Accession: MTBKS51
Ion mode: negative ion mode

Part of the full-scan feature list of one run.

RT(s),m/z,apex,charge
7,162.893,1.4e1,-
8,190.933,2.1e1,-
8,173.882,1.5e1,-
9,469.776,8.1e0,-
9,112.987,7.1e0,-
10,118.996,1.1e1,-
10,103.923,1.2e1,-
11,102.951,3.0e1,-
11,136.915,8.1e0,-
13,307.868,7.1e0,-
13,116.935,1.9e1,-
15,161.904,6.2e0,-
16,162.901,1.2e1,-
16,159.897,1.1e1,-
17,307.861,8.6e0,-
17,150.920,6.1e0,-
17,190.928,1.7e1,-
17,134.992,1.1e1,-
19,145.932,1.4e1,-
20,102.952,3.4e1,-
20,178.849,8.1e0,-
20,152.900,6.6e0,-
20,103.921,1.5e1,-
21,116.932,2.0e1,-
22,174.879,8.1e0,-
23,159.901,8.1e0,-
26,116.933,2.4e1,-
26,162.900,1.2e1,-
26,183.020,2.2e1,-
26,117.935,6.1e0,-
27,190.931,1.8e1,-
27,218.878,1.2e1,-
28,118.990,9.5e0,-
28,217.865,1.2e1,-
29,172.879,7.1e0,-
30,262.869,1.3e1,-
30,176.848,6.7e0,-
31,137.012,5.3e1,-
31,161.899,7.1e0,-
32,146.895,7.1e0,-
34,190.929,2.0e1,-
34,162.893,1.6e1,-
34,145.934,1.1e1,-
34,118.993,9.1e0,-
34,151.933,6.6e0,-
34,152.897,6.1e0,-
35,134.991,1.8e1,-
36,206.979,1.9e1,-
36,183.020,1.7e1,-
37,116.931,2.2e1,-
39,146.942,2.0e1,-
39,103.921,9.1e0,-
40,118.997,1.2e1,-
41,145.933,1.2e1,-
42,118.971,2.6e1,-
43,861.840,7.1e1,-
43,427.920,4.5e1,-
43,406.923,3.3e1,-
43,808.772,1.1e1,-
43,776.820,7.8e1,-
43,748.861,7.7e1,-
43,662.836,7.3e1,-
43,244.962,7.3e1,-
43,874.816,7.2e1,-
43,875.825,6.9e1,-
43,649.844,6.8e1,-
43,426.920,5.7e1,-
43,975.830,5.4e1,-
43,973.823,5.0e1,-
43,892.794,4.6e1,-
43,764.829,4.3e1,-
43,540.889,3.9e1,-
43,906.784,2.2e1,-
44,116.990,7.7e1,-
44,763.835,6.9e1,-
44,146.961,6.8e1,-
44,548.857,5.7e1,-
44,1004.782,4.1e1,-
44,891.806,3.7e1,-
44,678.806,2.3e1,-
44,291.953,1.8e1,-
46,190.934,7.2e1,-
48,1380.356,7.4e1,-
48,1097.487,5.4e1,-
51,507.737,7.5e1,-
51,489.730,5.7e1,-
51,102.058,5.6e1,-
52,517.144,5.2e1,-
52,319.096,3.3e1,-
52,284.135,1.5e1,-
53,124.986,3.4e1,-
53,199.006,1.1e1,-
53,107.996,6.2e1,-
54,154.004,2.4e1,-
54,299.032,7.2e1,-
54,135.032,5.5e1,-
54,394.950,2.9e1,-
55,504.749,5.3e1,-
56,129.022,2.6e1,-
57,323.034,6.9e1,-
